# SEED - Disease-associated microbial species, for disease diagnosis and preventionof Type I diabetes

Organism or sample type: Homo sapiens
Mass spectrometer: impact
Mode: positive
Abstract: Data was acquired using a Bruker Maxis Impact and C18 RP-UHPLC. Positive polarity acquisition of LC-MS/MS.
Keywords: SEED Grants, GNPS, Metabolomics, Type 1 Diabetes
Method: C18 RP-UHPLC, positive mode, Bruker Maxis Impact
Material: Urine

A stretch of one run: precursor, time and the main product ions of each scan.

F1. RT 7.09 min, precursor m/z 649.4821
    649.482 999
    337.122 142
    646.424 119
    646.926 88
    647.430 81
    338.126 31
    647.927 16
    369.192 15
    371.230 15
    133.094 15
    353.219 13
    89.065 10
    319.240 8
    365.152 8

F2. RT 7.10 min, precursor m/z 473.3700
    473.371 999
    471.317 12
    89.065 5

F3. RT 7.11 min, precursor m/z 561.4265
    561.428 999
    559.372 23
    133.093 15
    89.064 9
    177.122 7
    558.367 7

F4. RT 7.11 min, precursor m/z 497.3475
    497.348 999
    155.020 150
    494.338 97
    494.841 74
    495.343 67
    241.231 61
    98.989 43
    133.093 40
    89.065 24
    177.123 20
    242.234 16
    144.086 14
    477.322 13
    229.061 12

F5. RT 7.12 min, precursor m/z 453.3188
    453.319 999
    450.310 242
    450.811 166
    451.319 113
    241.232 105
    371.231 63
    275.126 45
    353.219 40
    133.093 36
    277.111 34
    89.064 32
    207.066 28
    251.096 24
    242.234 24

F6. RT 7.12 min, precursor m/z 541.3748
    541.376 999
    538.367 94
    241.231 79
    538.868 54
    539.377 53
    133.093 38
    89.065 32
    177.122 25
    144.085 18
    166.100 14
    242.233 12
    371.231 11
    539.677 10
    87.048 9

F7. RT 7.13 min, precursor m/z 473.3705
    473.373 999
    471.320 15
    133.094 9
    89.065 7
    450.312 5

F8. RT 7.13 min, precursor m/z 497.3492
    497.350 999
    155.020 111
    494.341 110
    494.842 81
    495.345 53
    241.231 51
    98.990 40
    89.065 32
    133.094 31
    177.123 21
    251.097 15
    319.157 13
    144.086 13
    173.032 12

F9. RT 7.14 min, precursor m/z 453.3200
    453.321 999
    450.311 287
    450.814 208
    241.233 81
    451.317 76
    89.064 47
    251.094 40
    133.093 38
    275.124 37
    371.234 36
    428.299 29
    277.114 28
    207.068 19
    353.220 17

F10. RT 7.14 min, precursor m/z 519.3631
    517.402 999
    519.364 799
    516.355 83
    516.856 52
    133.094 25
    89.066 16
    177.123 13

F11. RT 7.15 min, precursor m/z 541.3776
    541.378 999
    538.370 92
    241.231 61
    538.873 59
    539.379 43
    133.095 35
    89.065 21
    144.085 20
    177.123 20
    333.208 11
    363.187 10
    221.153 10
    289.182 9
    85.106 9

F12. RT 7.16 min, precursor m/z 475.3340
    473.372 999
    475.334 562
    472.325 109
    472.827 73
    89.065 19
    133.094 17
    177.122 12
    165.102 11
